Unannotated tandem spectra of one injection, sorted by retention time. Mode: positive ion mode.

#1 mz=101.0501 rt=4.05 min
> 55.018, 59
> 73.028, 100

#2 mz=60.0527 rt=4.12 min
> 54.006, 1
> 60.053, 100

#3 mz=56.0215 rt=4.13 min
> 54.006, 9
> 54.042, 31
> 56.022, 100

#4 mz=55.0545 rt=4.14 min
> 53.003, 17
> 53.014, 3
> 53.039, 39
> 55.055, 100

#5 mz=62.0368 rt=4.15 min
> 53.360, 3
> 62.037, 100

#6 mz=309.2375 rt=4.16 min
> 160.133, 100
> 172.953, 17
> 190.963, 45
> 272.969, 9
> 290.979, 20

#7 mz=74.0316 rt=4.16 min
> 54.042, 5
> 55.935, 4
> 56.021, 6
> 56.050, 42
> 56.058, 100
> 57.034, 18
> 74.032, 19

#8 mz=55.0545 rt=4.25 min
> 51.023, 2
> 53.003, 18
> 53.039, 38
> 55.055, 100

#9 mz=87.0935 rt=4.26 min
> 57.053, 5
> 57.058, 12
> 58.061, 17
> 59.069, 6
> 69.070, 9
> 70.073, 100

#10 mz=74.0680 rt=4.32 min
> 56.050, 28
> 56.058, 100
> 57.034, 12
> 57.045, 7
> 74.068, 29

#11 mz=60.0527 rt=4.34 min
> 51.201, 1
> 54.006, 1
> 60.053, 100

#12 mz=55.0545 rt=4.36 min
> 53.003, 17
> 53.039, 36
> 55.055, 100

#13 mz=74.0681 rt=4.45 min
> 56.050, 34
> 56.058, 100
> 57.034, 16
> 57.045, 6
> 74.068, 27

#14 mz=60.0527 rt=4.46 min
> 50.013, 1
> 60.053, 100

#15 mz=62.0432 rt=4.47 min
> 62.032, 17
> 62.037, 70
> 62.043, 100

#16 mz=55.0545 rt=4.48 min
> 51.023, 2
> 53.003, 15
> 53.014, 2
> 53.039, 39
> 55.055, 100

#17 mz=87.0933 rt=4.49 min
> 57.053, 5
> 57.058, 11
> 58.061, 16
> 59.069, 6
> 69.070, 12
> 70.073, 100

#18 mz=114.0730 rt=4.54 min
> 68.050, 5
> 71.032, 7
> 72.081, 4
> 72.937, 100
> 73.047, 6
> 86.071, 18
> 90.948, 63
> 91.057, 27
> 97.011, 5
> 104.082, 5
> 108.958, 16

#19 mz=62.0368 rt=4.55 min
> 55.600, 3
> 57.904, 3
> 62.037, 100

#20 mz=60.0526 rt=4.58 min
> 52.025, 1
> 54.006, 2
> 60.053, 100

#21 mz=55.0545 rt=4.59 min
> 51.023, 1
> 53.003, 17
> 53.039, 36
> 55.055, 100

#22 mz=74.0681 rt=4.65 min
> 56.050, 63
> 56.058, 100
> 57.034, 25
> 57.045, 10
> 74.068, 30

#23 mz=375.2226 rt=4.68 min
> 84.081, 16
> 86.097, 13
> 129.102, 52
> 130.086, 26
> 147.113, 86
> 175.119, 11
> 201.123, 65
> 203.102, 6
> 229.119, 6
> 240.134, 20
> 246.182, 8
> 260.196, 49
> 357.214, 14
> 375.226, 100

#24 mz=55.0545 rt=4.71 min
> 51.023, 2
> 53.002, 18
> 53.039, 36
> 55.055, 100

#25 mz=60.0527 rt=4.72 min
> 53.074, 1
> 60.053, 100

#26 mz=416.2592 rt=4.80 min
> 92.080, 5
> 158.092, 4
> 175.118, 7
> 285.164, 13
> 303.176, 100
> 321.188, 6
> 416.260, 34

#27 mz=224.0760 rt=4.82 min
> 83.896, 6
> 116.966, 38
> 139.982, 53
> 142.982, 20
> 156.997, 89
> 159.013, 24
> 182.030, 17
> 185.029, 11
> 197.029, 30
> 199.044, 100
> 201.059, 46

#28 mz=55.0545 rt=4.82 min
> 53.003, 19
> 53.039, 41
> 55.055, 100

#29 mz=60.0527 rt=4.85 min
> 60.045, 54
> 60.053, 100
> 60.081, 38

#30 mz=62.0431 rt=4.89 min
> 50.224, 3
> 54.481, 4
> 60.028, 3
> 62.043, 100

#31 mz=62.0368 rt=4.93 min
> 55.012, 5
> 62.037, 100

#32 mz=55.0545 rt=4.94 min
> 51.023, 2
> 53.003, 15
> 53.039, 39
> 55.055, 100

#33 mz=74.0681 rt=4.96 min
> 54.042, 5
> 56.050, 39
> 56.058, 100
> 57.034, 13
> 57.045, 5
> 74.068, 29

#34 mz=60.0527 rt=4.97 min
> 50.051, 1
> 60.053, 100

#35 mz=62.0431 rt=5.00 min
> 53.087, 3
> 59.641, 3
> 62.043, 100

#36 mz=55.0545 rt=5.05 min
> 51.023, 2
> 53.002, 14
> 53.039, 35
> 55.055, 100

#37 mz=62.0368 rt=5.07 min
> 54.935, 5
> 55.902, 4
> 62.037, 100

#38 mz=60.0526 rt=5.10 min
> 54.006, 2
> 60.053, 100

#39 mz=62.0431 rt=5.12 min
> 52.946, 3
> 57.611, 3
> 62.043, 100

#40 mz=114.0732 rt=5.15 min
> 72.081, 5
> 72.937, 100
> 73.047, 6
> 86.071, 17
> 90.948, 64
> 91.057, 24
> 108.958, 18

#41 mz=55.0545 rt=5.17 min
> 53.003, 17
> 53.039, 38
> 55.055, 100

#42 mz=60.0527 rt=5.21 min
> 54.006, 1
> 60.053, 100

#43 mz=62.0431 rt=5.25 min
> 60.481, 2
> 62.043, 100

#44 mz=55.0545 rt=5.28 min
> 51.023, 2
> 53.003, 16
> 53.039, 35
> 55.055, 100

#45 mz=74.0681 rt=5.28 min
> 55.935, 4
> 56.050, 36
> 56.058, 100
> 57.034, 13
> 74.068, 36

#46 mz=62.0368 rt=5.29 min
> 61.065, 2
> 61.799, 2
> 62.032, 14
> 62.037, 68
> 62.043, 100

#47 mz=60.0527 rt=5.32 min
> 54.006, 1
> 60.053, 100

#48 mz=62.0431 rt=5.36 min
> 53.884, 2
> 62.043, 100

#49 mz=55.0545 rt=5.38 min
> 51.023, 2
> 53.002, 18
> 53.039, 35
> 55.055, 100

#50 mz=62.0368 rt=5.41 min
> 57.128, 4
> 58.505, 4
> 62.037, 100

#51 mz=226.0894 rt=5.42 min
> 74.030, 4
> 83.060, 8
> 118.962, 11
> 141.978, 100
> 158.994, 13
> 160.802, 5
> 161.009, 7
> 184.025, 10
> 201.042, 8
> 226.088, 42

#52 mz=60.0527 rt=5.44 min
> 54.006, 1
> 60.053, 100

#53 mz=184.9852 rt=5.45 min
> 70.065, 46
> 86.060, 100
> 111.978, 38
> 114.055, 94
> 116.966, 46
> 142.981, 93
> 156.997, 53
> 166.946, 86

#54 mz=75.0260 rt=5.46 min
> 55.055, 30
> 55.715, 7
> 55.786, 7
> 56.942, 8
> 56.965, 81
> 57.034, 29
> 58.029, 13
> 58.597, 7
> 62.990, 100
> 72.937, 13
> 75.026, 76

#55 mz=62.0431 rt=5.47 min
> 62.032, 16
> 62.037, 59
> 62.043, 100

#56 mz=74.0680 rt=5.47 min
> 56.050, 31
> 56.058, 100
> 57.034, 13
> 74.068, 30

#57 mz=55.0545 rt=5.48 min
> 51.023, 2
> 53.002, 16
> 53.039, 35
> 55.054, 100

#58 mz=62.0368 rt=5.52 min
> 52.594, 4
> 53.198, 3
> 62.037, 100

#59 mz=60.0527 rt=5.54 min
> 54.006, 1
> 60.053, 100

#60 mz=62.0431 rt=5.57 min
> 62.032, 13
> 62.037, 71
> 62.043, 100

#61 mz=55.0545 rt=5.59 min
> 51.023, 2
> 53.003, 14
> 53.014, 2
> 53.039, 36
> 55.055, 100

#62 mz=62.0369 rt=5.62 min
> 55.091, 3
> 58.826, 3
> 59.521, 4
> 62.037, 100

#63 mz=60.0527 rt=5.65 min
> 54.006, 1
> 60.053, 100

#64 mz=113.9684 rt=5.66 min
> 72.081, 4
> 72.937, 100
> 73.047, 5
> 75.995, 8
> 77.992, 7
> 86.071, 11
> 90.948, 63
> 91.057, 24
> 104.082, 4
> 108.958, 16
> 113.970, 16

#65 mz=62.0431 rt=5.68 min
> 51.529, 2
> 62.043, 100

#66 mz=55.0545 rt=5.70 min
> 51.023, 2
> 53.003, 16
> 53.039, 34
> 55.055, 100

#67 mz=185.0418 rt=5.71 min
> 51.961, 5
> 86.096, 6
> 87.099, 7
> 116.966, 8
> 126.090, 12
> 156.997, 9
> 185.042, 100

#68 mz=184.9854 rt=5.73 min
> 70.065, 92
> 72.081, 70
> 104.028, 68
> 116.966, 72
> 125.107, 93
> 126.092, 99
> 139.087, 92
> 142.982, 88
> 156.997, 100

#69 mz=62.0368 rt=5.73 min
> 52.808, 4
> 57.345, 4
> 59.521, 6
> 62.037, 100

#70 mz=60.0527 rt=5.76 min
> 54.006, 1
> 60.053, 100

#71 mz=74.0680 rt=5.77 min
> 56.050, 38
> 56.058, 100
> 57.034, 13
> 74.068, 30

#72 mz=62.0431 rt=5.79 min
> 59.521, 3
> 62.043, 100

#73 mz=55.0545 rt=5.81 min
> 51.023, 2
> 53.003, 15
> 53.039, 38
> 55.055, 100

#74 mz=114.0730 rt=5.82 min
> 72.937, 100
> 73.047, 5
> 86.071, 9
> 90.948, 65
> 91.057, 21
> 108.958, 15

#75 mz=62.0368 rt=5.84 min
> 59.521, 4
> 62.037, 100

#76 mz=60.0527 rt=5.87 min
> 54.006, 2
> 60.053, 100

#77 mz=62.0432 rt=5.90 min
> 59.521, 3
> 59.829, 2
> 62.043, 100

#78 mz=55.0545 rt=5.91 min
> 53.003, 15
> 53.039, 35
> 55.055, 100

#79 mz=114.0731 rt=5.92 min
> 72.937, 100
> 73.047, 6
> 86.071, 10
> 90.948, 64
> 91.057, 21
> 108.958, 17

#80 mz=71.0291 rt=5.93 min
> 51.695, 12
> 53.003, 55
> 53.039, 29
> 53.194, 12
> 54.814, 14
> 55.935, 30
> 56.902, 12
> 58.998, 18
> 59.521, 100
> 60.022, 17
> 62.810, 13
> 66.260, 13
> 68.526, 69
> 71.029, 89

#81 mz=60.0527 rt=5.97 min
> 54.006, 1
> 60.053, 100

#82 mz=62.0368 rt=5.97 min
> 61.811, 2
> 62.032, 15
> 62.037, 61
> 62.043, 100

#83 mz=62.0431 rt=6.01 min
> 51.064, 2
> 62.043, 100

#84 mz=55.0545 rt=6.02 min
> 53.002, 16
> 53.039, 36
> 55.055, 100

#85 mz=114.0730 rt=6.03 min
> 72.081, 5
> 72.937, 100
> 73.047, 7
> 86.071, 11
> 90.948, 70
> 91.057, 26
> 108.958, 16

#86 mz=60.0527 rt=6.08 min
> 54.006, 1
> 60.053, 100

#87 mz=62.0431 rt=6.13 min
> 51.442, 2
> 62.043, 100

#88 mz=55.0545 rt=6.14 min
> 51.023, 2
> 53.003, 19
> 53.039, 39
> 55.054, 100

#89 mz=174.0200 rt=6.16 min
> 55.055, 100
> 56.965, 60
> 57.034, 82
> 58.958, 34
> 71.049, 92
> 84.044, 42
> 86.060, 66
> 128.107, 94
> 131.002, 88
> 132.081, 45
> 145.188, 40
> 149.011, 54

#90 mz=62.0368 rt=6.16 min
> 51.192, 3
> 52.838, 3
> 58.882, 3
> 62.037, 100

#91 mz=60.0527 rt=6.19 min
> 54.006, 1
> 60.053, 100

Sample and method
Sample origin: Homo sapiens
Method: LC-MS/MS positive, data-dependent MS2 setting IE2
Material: vaginal fluid
Title: Metabolomic Profiling of Biological Reference Materials using a Multi-Platform High Resolution Mass Spectrometric Approach
